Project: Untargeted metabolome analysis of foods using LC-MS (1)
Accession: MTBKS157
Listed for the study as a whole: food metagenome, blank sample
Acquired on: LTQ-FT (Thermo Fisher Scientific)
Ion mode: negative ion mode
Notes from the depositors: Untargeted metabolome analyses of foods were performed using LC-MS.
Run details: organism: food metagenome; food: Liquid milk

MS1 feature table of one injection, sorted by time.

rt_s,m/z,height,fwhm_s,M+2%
628,452.918,3.4e4,17,-
628,740.835,3.2e4,15,-
631,688.823,1.3e5,17,10
631,468.892,1.1e5,20,7
631,536.878,1.1e5,17,-
631,604.864,1.0e5,17,7
631,756.809,9.7e4,17,9
631,316.946,7.6e4,20,-
631,248.959,5.7e4,19,-
631,824.794,5.5e4,14,-
631,672.850,4.9e4,17,-
633,620.837,2.4e5,17,11
633,704.796,2.1e5,19,-
633,552.852,2.0e5,19,12
633,772.782,1.8e5,17,16
633,332.919,1.2e5,22,-
633,400.906,1.1e5,20,-
633,840.768,9.2e4,17,16
633,908.753,5.4e4,17,-
633,976.739,2.5e4,17,-
636,636.811,3.0e5,19,15
636,568.825,2.6e5,19,17
636,484.866,1.8e5,19,14
636,856.741,1.5e5,16,24
636,416.879,1.3e5,19,15
636,924.726,9.0e4,16,28
636,1076.670,4.1e4,14,32
636,712.783,3.4e4,14,-
636,706.794,3.3e4,17,-
636,686.777,2.8e4,12,-
636,678.791,2.6e4,14,-
638,720.770,2.7e5,16,21
638,788.755,2.3e5,16,22
638,804.729,2.2e5,16,35
638,872.714,1.8e5,14,31
638,940.700,1.3e5,16,37
638,348.893,1.1e5,21,-
638,1024.657,9.6e4,14,46
638,1008.684,9.1e4,16,31
638,992.712,5.4e4,16,25
